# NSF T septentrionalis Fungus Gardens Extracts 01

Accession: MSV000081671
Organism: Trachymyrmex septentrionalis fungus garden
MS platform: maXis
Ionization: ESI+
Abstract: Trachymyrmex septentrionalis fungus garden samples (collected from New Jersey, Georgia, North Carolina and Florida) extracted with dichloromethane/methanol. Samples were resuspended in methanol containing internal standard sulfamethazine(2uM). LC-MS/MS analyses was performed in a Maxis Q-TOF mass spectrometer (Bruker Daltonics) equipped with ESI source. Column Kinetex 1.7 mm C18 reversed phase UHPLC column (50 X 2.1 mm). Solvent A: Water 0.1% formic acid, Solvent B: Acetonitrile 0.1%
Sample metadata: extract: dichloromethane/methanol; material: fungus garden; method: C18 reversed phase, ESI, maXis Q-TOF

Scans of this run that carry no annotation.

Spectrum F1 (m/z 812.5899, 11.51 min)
peak_mz,Intensity
202.124,609
290.238,630
307.264,705
309.270,999
312.091,547
429.284,671
440.347,554
729.578,637
805.944,588
810.587,876

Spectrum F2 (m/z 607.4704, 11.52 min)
peak_mz,Intensity
308.301,114
326.216,125
341.366,206
353.357,118
368.362,171
604.506,231
604.577,140
605.445,113
605.502,255
607.466,999

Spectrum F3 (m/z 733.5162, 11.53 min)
peak_mz,Intensity
307.260,132
474.374,437
475.369,67
498.382,117
671.501,96
729.494,186
730.479,134
731.545,107
731.602,186
733.513,999

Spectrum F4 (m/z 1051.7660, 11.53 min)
peak_mz,Intensity
307.260,128
308.270,49
309.279,174
310.280,106
363.124,33
479.310,34
1047.803,70
1048.726,31
1048.815,58
1051.763,999

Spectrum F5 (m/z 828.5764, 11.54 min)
peak_mz,Intensity
239.092,600
299.058,487
300.062,317
309.273,439
355.072,547
359.026,760
429.086,493
579.348,310
705.502,999
707.516,366

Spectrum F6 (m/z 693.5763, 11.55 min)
peak_mz,Intensity
263.235,142
359.303,151
360.308,122
377.316,935
378.301,660
379.303,148
395.326,999
396.328,260
690.547,94
693.577,403

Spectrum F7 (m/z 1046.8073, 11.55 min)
peak_mz,Intensity
191.101,70
191.181,72
289.249,75
307.264,887
308.260,95
309.276,999
310.285,219
354.315,71
717.055,101
1046.804,198

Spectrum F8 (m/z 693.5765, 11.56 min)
peak_mz,Intensity
359.306,195
360.309,55
377.316,999
378.304,479
379.310,83
395.327,751
396.330,221
413.333,82
690.551,64
693.579,395

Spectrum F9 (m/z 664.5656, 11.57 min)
peak_mz,Intensity
237.223,78
333.290,228
351.300,999
352.287,569
353.288,61
364.357,580
365.360,114
369.311,965
370.315,109
387.318,74

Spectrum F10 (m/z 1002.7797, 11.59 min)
peak_mz,Intensity
299.058,83
307.262,999
308.264,178
309.278,842
310.281,314
311.285,38
355.072,74
360.032,45
373.099,44
1002.781,139

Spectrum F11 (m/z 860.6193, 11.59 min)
peak_mz,Intensity
255.232,176
269.108,56
281.249,108
283.262,54
309.276,190
564.349,64
578.368,87
857.601,51
857.674,50
860.618,999

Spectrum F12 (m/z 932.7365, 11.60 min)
peak_mz,Intensity
216.148,38
281.246,50
283.263,999
284.267,154
307.260,608
308.264,244
309.282,86
653.490,31
929.720,46
930.615,63

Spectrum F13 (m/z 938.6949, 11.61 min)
peak_mz,Intensity
233.104,63
283.265,120
307.274,84
308.265,108
655.489,84
661.279,63
918.706,67
935.690,74
936.747,79
938.698,999

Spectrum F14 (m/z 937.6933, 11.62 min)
peak_mz,Intensity
283.264,149
284.271,62
307.262,104
308.267,48
323.297,43
806.631,49
807.614,80
933.738,68
935.729,62
937.696,999

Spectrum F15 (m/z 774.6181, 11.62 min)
peak_mz,Intensity
195.000,99
207.028,115
215.187,109
422.954,103
693.985,104
706.628,999
707.633,265
708.642,196
772.515,138
774.625,105

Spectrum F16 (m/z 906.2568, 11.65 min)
peak_mz,Intensity
239.095,754
299.064,469
341.016,464
355.069,998
356.075,351
359.031,637
429.091,999
430.086,317
903.544,284
903.587,317

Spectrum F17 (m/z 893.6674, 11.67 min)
peak_mz,Intensity
283.261,128
284.265,62
285.274,28
307.261,69
308.264,46
592.255,30
593.265,58
891.653,32
891.716,50
893.665,999

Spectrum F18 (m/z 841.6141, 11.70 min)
peak_mz,Intensity
231.195,372
234.178,315
235.159,372
263.125,362
281.261,999
307.265,322
309.276,396
591.444,349
819.846,325
839.605,352

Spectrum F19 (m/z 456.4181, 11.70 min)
peak_mz,Intensity
228.233,81
347.149,67
372.317,65
374.340,74
375.342,88
380.441,55
454.346,91
454.395,136
454.437,225
456.419,999

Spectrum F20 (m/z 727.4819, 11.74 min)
peak_mz,Intensity
197.081,116
207.097,66
237.110,45
241.200,63
263.135,53
347.192,46
355.185,46
706.515,45
724.576,47
727.481,999

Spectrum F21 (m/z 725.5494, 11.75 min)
peak_mz,Intensity
189.089,209
197.078,576
237.116,261
263.126,234
317.172,200
453.219,311
579.357,592
705.502,999
706.495,343
725.547,269

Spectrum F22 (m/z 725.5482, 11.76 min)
peak_mz,Intensity
197.085,371
235.100,324
353.331,308
411.316,362
579.369,922
669.550,343
705.500,999
706.507,588
707.495,453
723.594,322

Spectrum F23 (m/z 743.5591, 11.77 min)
peak_mz,Intensity
197.086,83
221.082,43
249.208,43
297.149,60
301.285,43
333.202,95
441.378,55
674.627,55
741.494,999
741.609,63

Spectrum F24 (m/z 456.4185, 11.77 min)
peak_mz,Intensity
246.174,33
364.950,49
370.336,36
374.343,82
375.342,56
395.212,33
426.381,33
454.344,74
454.403,94
456.419,999

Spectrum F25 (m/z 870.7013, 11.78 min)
peak_mz,Intensity
307.263,798
308.267,182
309.278,999
310.281,162
870.704,39

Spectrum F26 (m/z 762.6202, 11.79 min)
peak_mz,Intensity
236.150,46
482.383,42
498.377,207
500.395,242
501.395,51
650.469,116
651.469,55
705.483,47
760.584,62
762.616,999

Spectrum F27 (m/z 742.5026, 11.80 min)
peak_mz,Intensity
229.155,46
233.077,48
255.100,50
277.143,45
456.362,53
475.386,57
596.379,43
738.636,53
740.555,52
742.500,999

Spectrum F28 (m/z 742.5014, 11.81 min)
peak_mz,Intensity
220.171,55
334.210,61
363.199,50
434.317,53
458.307,56
620.496,74
738.604,157
739.565,61
739.619,103
742.501,999

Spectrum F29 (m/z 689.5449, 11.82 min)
peak_mz,Intensity
359.026,242
359.302,187
360.029,178
361.026,377
377.316,830
378.300,613
391.291,344
395.325,571
575.471,266
689.543,999

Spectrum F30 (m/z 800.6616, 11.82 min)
peak_mz,Intensity
283.264,999
284.265,191
307.263,858
308.268,180
309.271,82
311.295,175
579.367,133
683.424,243
709.443,110
742.500,124

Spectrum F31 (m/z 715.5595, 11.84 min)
peak_mz,Intensity
343.227,38
417.307,118
467.252,39
579.368,42
593.372,52
601.478,264
602.485,142
698.570,41
713.542,69
715.558,999

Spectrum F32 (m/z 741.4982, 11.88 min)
peak_mz,Intensity
236.122,47
236.150,38
445.307,52
475.374,34
720.533,36
737.611,166
738.539,47
738.631,63
739.623,72
741.498,999

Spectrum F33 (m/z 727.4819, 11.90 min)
peak_mz,Intensity
282.282,302
317.205,266
319.225,302
327.230,228
723.971,226
724.467,222
724.593,431
725.547,376
725.585,494
727.479,999

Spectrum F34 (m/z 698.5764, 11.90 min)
peak_mz,Intensity
308.299,506
360.308,489
377.319,575
379.318,699
385.304,891
396.333,999
397.335,562
695.573,720
696.567,666
698.568,645

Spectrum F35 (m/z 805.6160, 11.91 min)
peak_mz,Intensity
256.236,122
283.264,119
557.275,123
683.428,546
684.422,199
709.432,134
787.499,262
788.483,163
803.642,150
805.614,999

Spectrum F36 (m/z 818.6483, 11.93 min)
peak_mz,Intensity
200.122,110
475.335,112
576.390,108
706.521,360
707.527,127
750.669,149
760.485,106
815.581,134
816.619,120
818.649,999

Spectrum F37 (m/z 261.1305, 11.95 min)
peak_mz,Intensity
192.117,80
203.129,111
261.131,999

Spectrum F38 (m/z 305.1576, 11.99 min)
peak_mz,Intensity
174.877,54
229.890,45
245.135,37
288.123,50
302.240,47
305.155,999

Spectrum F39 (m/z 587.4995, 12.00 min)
peak_mz,Intensity
266.280,513
304.261,189
312.290,274
313.296,218
322.980,172
423.300,165
584.349,162
584.531,327
585.485,222
587.505,999

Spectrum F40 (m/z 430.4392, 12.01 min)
peak_mz,Intensity
237.141,36
262.034,29
334.128,41
369.229,56
402.337,47
428.325,117
428.418,65
430.437,999

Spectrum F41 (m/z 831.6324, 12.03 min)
peak_mz,Intensity
203.074,98
309.282,159
311.294,189
460.336,94
551.260,178
552.264,97
667.559,90
720.523,74
829.573,262
831.627,999

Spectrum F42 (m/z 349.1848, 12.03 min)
peak_mz,Intensity
207.075,80
268.141,50
307.136,46
347.184,111
349.184,999

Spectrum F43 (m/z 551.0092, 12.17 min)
peak_mz,Intensity
239.240,451
377.459,491
415.330,456
441.496,448
453.966,480
471.991,999
480.991,523
509.987,483
527.880,424
549.470,440

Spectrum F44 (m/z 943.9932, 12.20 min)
peak_mz,Intensity
267.269,143
608.621,141
638.379,186
664.614,183
682.634,460
683.636,172
684.637,283
738.347,200
833.270,189
943.999,999

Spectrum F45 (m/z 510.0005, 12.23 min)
peak_mz,Intensity
188.919,491
214.916,500
273.970,500
312.973,817
386.471,769
394.767,556
424.471,999
442.489,839
464.710,517
492.186,517

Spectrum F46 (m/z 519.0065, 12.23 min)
peak_mz,Intensity
368.968,199
386.478,999
386.986,222
395.488,580
424.462,336
424.981,228
442.487,285
453.946,320
498.498,434
516.495,214

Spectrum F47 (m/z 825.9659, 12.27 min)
peak_mz,Intensity
521.421,97
564.149,90
606.114,114
606.306,104
619.299,119
625.433,94
642.743,100
672.165,122
717.900,106
825.968,999

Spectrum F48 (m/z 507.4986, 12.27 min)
peak_mz,Intensity
214.931,930
232.934,784
298.935,839
336.881,798
342.155,777
404.993,943
442.481,999
443.487,937
451.484,798
463.225,874

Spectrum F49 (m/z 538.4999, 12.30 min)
peak_mz,Intensity
250.940,749
381.142,587
384.457,546
424.479,575
429.258,558
442.352,616
451.494,999
482.892,546
489.501,558
518.746,813

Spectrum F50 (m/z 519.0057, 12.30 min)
peak_mz,Intensity
268.952,184
368.980,192
395.484,999
395.984,217
424.472,293
430.230,170
433.477,277
442.484,634
451.477,316
480.483,389

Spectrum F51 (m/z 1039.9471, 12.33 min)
peak_mz,Intensity
557.367,126
868.163,129
922.002,213
924.011,137
977.949,409
978.951,120
995.982,170
1021.930,521
1022.939,259
1039.944,999

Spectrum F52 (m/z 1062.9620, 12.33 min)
peak_mz,Intensity
881.990,149
898.003,147
919.716,224
922.022,164
977.963,229
995.965,223
1021.934,648
1022.940,175
1039.940,999
1040.943,209

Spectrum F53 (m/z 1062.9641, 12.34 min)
peak_mz,Intensity
922.005,164
977.949,195
978.943,143
995.948,285
996.958,201
1005.944,148
1021.930,831
1022.931,177
1039.941,999
1040.963,170

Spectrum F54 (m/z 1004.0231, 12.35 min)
peak_mz,Intensity
230.886,84
284.916,100
319.194,84
690.555,86
823.234,95
825.165,83
844.970,98
943.990,999
945.009,199
1001.937,155

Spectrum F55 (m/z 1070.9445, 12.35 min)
peak_mz,Intensity
922.002,267
1011.909,892
1013.885,495
1029.913,999
1030.901,315
1031.893,277
1035.949,155
1047.925,821
1048.962,269
1049.925,663

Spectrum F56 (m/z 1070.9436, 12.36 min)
peak_mz,Intensity
789.995,166
910.601,140
922.015,182
1011.902,999
1013.915,312
1029.929,825
1030.933,190
1031.914,402
1047.922,559
1048.907,152

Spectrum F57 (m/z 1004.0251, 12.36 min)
peak_mz,Intensity
379.160,118
588.923,115
730.640,137
791.641,123
922.016,166
943.713,139
943.998,999
944.989,191
945.998,147
1001.392,118

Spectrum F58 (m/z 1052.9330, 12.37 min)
peak_mz,Intensity
248.899,173
856.563,169
922.006,312
1011.907,999
1013.898,170
1014.901,192
1029.924,726
1030.928,207
1031.907,180
1047.927,754

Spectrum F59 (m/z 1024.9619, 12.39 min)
peak_mz,Intensity
828.234,158
983.942,536
985.925,206
985.978,150
1001.940,999
1002.949,415
1003.936,521
1004.951,251
1005.961,319
1011.936,309

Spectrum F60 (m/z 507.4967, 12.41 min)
peak_mz,Intensity
186.924,276
232.924,376
339.968,279
361.731,313
395.487,526
424.470,999
453.949,482
462.970,291
468.502,279
475.220,301

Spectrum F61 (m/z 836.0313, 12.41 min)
peak_mz,Intensity
325.972,142
452.109,120
501.915,144
547.837,130
638.788,125
661.727,114
706.593,114
807.997,999
808.993,169
836.036,688

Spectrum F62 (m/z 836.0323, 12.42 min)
peak_mz,Intensity
315.071,146
321.939,182
355.071,121
499.832,120
504.798,205
509.716,135
703.122,241
713.311,124
808.002,899
836.035,999

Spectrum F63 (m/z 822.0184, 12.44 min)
peak_mz,Intensity
230.885,126
301.101,126
438.776,110
617.246,144
621.165,118
634.077,132
637.183,146
694.653,128
719.423,135
822.019,999

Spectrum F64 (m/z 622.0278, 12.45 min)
peak_mz,Intensity
326.855,105
458.837,102
473.704,169
477.988,173
485.660,143
503.013,170
527.875,105
540.017,115
565.966,104
622.027,999

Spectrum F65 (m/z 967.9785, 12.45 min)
peak_mz,Intensity
484.506,204
492.232,144
510.515,133
519.993,115
796.389,121
854.048,120
922.000,999
923.169,144
926.724,113
927.942,128

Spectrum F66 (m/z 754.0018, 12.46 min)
peak_mz,Intensity
249.907,83
263.811,74
415.690,67
510.782,69
550.810,71
580.827,69
707.895,86
711.955,999
712.963,173
713.952,392

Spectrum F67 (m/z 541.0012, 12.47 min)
peak_mz,Intensity
365.230,592
377.467,999
386.468,619
388.169,603
395.488,636
395.973,848
424.473,893
441.493,670
480.479,776
508.011,592

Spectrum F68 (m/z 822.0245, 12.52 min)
peak_mz,Intensity
298.852,999
302.067,931
315.893,754
358.857,940
498.763,705
532.664,735
565.422,715
597.845,882
601.059,784
696.186,686

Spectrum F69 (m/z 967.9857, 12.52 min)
peak_mz,Intensity
280.926,140
510.002,221
510.501,290
648.310,137
873.329,177
893.887,151
922.015,999
923.048,184
950.450,142
960.284,140

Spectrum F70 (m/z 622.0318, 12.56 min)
peak_mz,Intensity
358.895,79
370.845,71
400.940,68
402.017,84
428.863,70
455.975,144
482.388,114
507.902,80
540.019,74
622.032,999

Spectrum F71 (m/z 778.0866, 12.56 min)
peak_mz,Intensity
431.121,137
502.727,103
512.837,100
516.905,77
630.925,95
642.899,88
647.711,64
674.952,120
693.996,999
694.993,80

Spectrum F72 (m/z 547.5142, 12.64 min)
peak_mz,Intensity
207.966,897
267.967,768
331.207,749
411.948,564
432.007,842
439.485,999
454.934,629
484.829,749
501.238,574
525.952,527

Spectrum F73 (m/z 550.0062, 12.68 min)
peak_mz,Intensity
166.938,722
290.968,825
319.066,586
325.055,567
350.971,541
422.472,664
422.889,638
424.472,767
424.982,541
545.958,999

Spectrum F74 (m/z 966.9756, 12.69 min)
peak_mz,Intensity
510.496,153
519.507,174
762.663,161
764.964,168
789.649,194
922.017,999
922.090,196
923.005,218
949.487,204
950.066,250

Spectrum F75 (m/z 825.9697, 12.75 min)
peak_mz,Intensity
396.018,38
470.867,29
563.785,26
644.854,31
693.967,31
700.746,33
765.345,30
822.017,64
823.039,52
825.967,999

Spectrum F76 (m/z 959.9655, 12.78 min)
peak_mz,Intensity
413.994,78
424.426,80
480.479,97
499.514,82
507.503,82
790.007,128
866.846,84
901.984,152
922.036,267
957.989,999

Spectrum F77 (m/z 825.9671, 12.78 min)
peak_mz,Intensity
369.056,28
533.380,35
579.042,49
581.927,29
623.946,37
691.015,44
693.945,48
706.667,29
822.007,90
825.970,999

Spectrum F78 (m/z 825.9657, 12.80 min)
peak_mz,Intensity
572.114,39
577.173,34
581.926,33
596.010,33
602.780,33
622.081,30
653.696,35
693.629,31
822.015,50
825.968,999

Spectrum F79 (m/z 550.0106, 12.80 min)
peak_mz,Intensity
319.190,946
321.129,964
337.117,999
383.796,622
405.128,631
434.773,657
442.357,579
442.978,675
452.856,631
491.728,929

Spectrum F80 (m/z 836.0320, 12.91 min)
peak_mz,Intensity
410.853,102
534.918,110
535.773,119
638.856,96
675.982,110
741.685,103
789.979,93
808.001,999
808.999,181
836.033,919

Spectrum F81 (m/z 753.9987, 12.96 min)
peak_mz,Intensity
213.018,104
305.132,88
356.939,76
395.821,78
506.903,78
532.716,81
539.440,131
597.832,87
711.960,999
713.951,529

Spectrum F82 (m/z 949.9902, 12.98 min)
peak_mz,Intensity
339.936,176
367.385,177
480.549,207
498.507,227
902.010,230
922.009,999
940.989,397
941.483,456
946.013,446
946.988,190

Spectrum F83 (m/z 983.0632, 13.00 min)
peak_mz,Intensity
265.067,104
382.989,100
431.371,122
434.425,79
440.351,108
520.005,111
526.546,99
881.035,84
922.009,999
923.013,429

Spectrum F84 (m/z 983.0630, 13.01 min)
peak_mz,Intensity
334.914,90
444.021,110
482.971,118
504.809,82
677.961,81
798.721,75
802.377,92
922.003,999
923.004,256
943.992,169

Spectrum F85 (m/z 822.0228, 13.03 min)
peak_mz,Intensity
413.017,227
486.977,239
581.935,161
612.824,222
615.669,233
633.845,305
689.642,250
693.462,420
748.803,294
822.025,999

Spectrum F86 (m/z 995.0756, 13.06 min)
peak_mz,Intensity
423.994,136
598.914,101
640.728,132
747.122,109
782.940,105
797.559,120
863.945,105
922.010,999
922.121,135
923.003,263

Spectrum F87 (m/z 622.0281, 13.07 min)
peak_mz,Intensity
224.968,71
384.894,137
457.977,86
475.950,93
475.992,209
499.707,73
540.006,219
558.020,146
594.846,72
622.024,999

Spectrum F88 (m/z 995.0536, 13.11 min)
peak_mz,Intensity
314.946,144
421.978,101
425.914,113
677.972,123
729.908,121
746.746,91
922.014,999
922.111,105
923.001,123
941.485,111

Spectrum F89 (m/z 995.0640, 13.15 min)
peak_mz,Intensity
420.348,133
451.998,126
537.790,147
683.116,132
809.009,101
823.393,95
922.012,999
922.128,95
923.010,223
924.076,136

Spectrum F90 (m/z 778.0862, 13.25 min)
peak_mz,Intensity
286.974,226
333.070,131
343.006,112
502.979,110
507.763,187
540.888,175
692.682,114
693.996,999
695.017,207
748.657,124

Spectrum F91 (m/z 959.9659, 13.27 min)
peak_mz,Intensity
424.981,163
480.486,130
480.986,129
490.780,140
552.773,121
659.862,123
790.000,131
922.001,121
950.007,111
957.988,999

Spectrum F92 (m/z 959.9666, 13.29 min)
peak_mz,Intensity
251.122,137
376.911,113
498.996,139
546.748,97
570.824,115
589.063,96
712.509,94
729.039,116
874.966,97
957.993,999

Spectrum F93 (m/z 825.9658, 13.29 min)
peak_mz,Intensity
246.968,50
336.109,48
534.558,48
551.884,44
617.326,48
693.923,54
822.007,48
822.133,50
823.027,63
825.966,999

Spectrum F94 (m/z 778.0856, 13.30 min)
peak_mz,Intensity
318.188,150
383.897,172
390.927,152
515.812,159
524.142,147
536.859,253
561.967,143
693.985,999
695.010,161
771.649,176

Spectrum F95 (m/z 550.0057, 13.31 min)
peak_mz,Intensity
237.998,679
252.995,779
368.801,699
377.985,999
384.472,879
393.046,669
393.910,839
408.991,899
422.457,769
451.498,709

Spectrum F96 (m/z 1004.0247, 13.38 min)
peak_mz,Intensity
420.934,75
433.948,71
449.986,67
701.093,61
774.521,83
778.715,68
790.608,70
922.011,91
943.994,999
945.004,154

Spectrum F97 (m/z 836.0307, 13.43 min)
peak_mz,Intensity
395.906,160
480.416,168
506.924,137
526.619,170
616.782,133
630.791,115
704.766,128
808.001,999
808.997,352
836.035,825

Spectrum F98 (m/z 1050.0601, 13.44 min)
peak_mz,Intensity
564.155,212
915.851,214
922.008,999
923.005,166
938.465,164
1005.968,247
1006.949,275
1011.903,444
1029.949,489
1047.919,243

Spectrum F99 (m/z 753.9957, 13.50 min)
peak_mz,Intensity
325.964,141
447.942,139
491.398,125
526.831,137
609.123,155
648.756,137
711.834,163
711.961,999
713.955,839
713.998,167

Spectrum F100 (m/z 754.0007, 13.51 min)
peak_mz,Intensity
332.941,106
517.863,135
565.110,159
571.783,152
579.942,205
599.966,131
673.848,179
711.953,874
712.972,179
713.963,999

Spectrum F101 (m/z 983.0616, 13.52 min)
peak_mz,Intensity
251.204,73
401.981,70
419.344,71
443.998,92
522.238,65
670.797,109
719.557,65
922.007,999
923.011,128
944.001,159

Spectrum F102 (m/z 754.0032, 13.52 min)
peak_mz,Intensity
282.908,80
338.891,66
416.965,78
502.400,66
559.922,63
579.959,74
711.959,999
712.959,186
713.954,357
714.953,127

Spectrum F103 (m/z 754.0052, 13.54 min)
peak_mz,Intensity
439.917,89
481.859,90
518.148,102
519.843,84
578.426,157
682.082,101
711.954,999
712.979,136
713.954,625
714.944,137

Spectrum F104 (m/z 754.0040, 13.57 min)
peak_mz,Intensity
234.949,80
373.079,95
469.923,89
529.779,109
539.934,89
549.916,82
711.950,999
712.965,224
713.955,286
714.942,78

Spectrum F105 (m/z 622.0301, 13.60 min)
peak_mz,Intensity
269.935,93
280.911,107
289.948,103
342.144,84
444.795,80
455.988,85
477.985,105
478.829,82
540.008,253
622.032,999

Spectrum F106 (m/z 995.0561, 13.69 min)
peak_mz,Intensity
405.868,116
407.486,108
614.855,78
710.408,88
725.671,77
742.781,110
764.653,108
902.977,92
922.008,999
923.003,114

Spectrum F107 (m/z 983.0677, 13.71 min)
peak_mz,Intensity
211.972,95
268.996,108
444.671,95
481.990,103
585.806,139
653.854,98
800.732,103
922.011,999
923.017,402
944.012,126

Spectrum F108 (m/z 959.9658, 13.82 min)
peak_mz,Intensity
408.928,112
424.477,302
556.940,109
591.950,110
592.749,124
606.888,97
683.156,93
731.971,130
749.418,93
957.985,999

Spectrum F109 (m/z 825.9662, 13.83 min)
peak_mz,Intensity
353.224,46
572.750,37
632.957,52
693.928,49
696.935,34
723.890,42
822.003,47
822.046,95
823.044,47
825.965,999

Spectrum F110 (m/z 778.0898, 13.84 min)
peak_mz,Intensity
286.008,96
511.870,130
549.787,150
571.660,133
588.938,204
610.868,142
642.030,122
657.082,109
693.997,999
725.834,104

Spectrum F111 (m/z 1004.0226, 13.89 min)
peak_mz,Intensity
343.192,49
352.907,53
519.510,80
717.806,57
881.966,50
918.395,93
922.013,57
943.992,999
944.995,163
946.005,53

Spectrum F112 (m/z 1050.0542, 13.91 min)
peak_mz,Intensity
204.070,169
391.825,231
464.384,169
488.913,173
922.003,999
923.018,281
1005.956,248
1011.900,271
1013.955,330
1029.921,184

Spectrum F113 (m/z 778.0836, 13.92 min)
peak_mz,Intensity
345.961,179
439.999,163
448.779,155
459.146,195
472.949,179
513.430,209
539.784,154
542.938,148
693.990,999
694.989,311

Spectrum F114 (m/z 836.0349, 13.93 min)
peak_mz,Intensity
477.947,137
520.824,148
520.867,155
525.851,143
566.970,189
582.053,285
588.946,153
601.781,240
808.008,999
836.034,717

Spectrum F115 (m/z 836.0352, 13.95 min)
peak_mz,Intensity
543.442,219
563.975,178
609.721,149
611.123,194
625.072,158
695.978,145
747.784,144
808.004,999
808.112,160
836.035,717

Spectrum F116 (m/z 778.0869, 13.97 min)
peak_mz,Intensity
402.926,82
412.946,85
436.991,125
448.992,87
471.746,111
610.766,139
638.000,107
694.001,999
694.988,213
707.015,82

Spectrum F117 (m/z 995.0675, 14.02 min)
peak_mz,Intensity
356.898,117
370.980,100
419.367,124
431.527,151
531.665,133
704.943,136
739.900,111
864.929,113
922.016,999
922.991,194
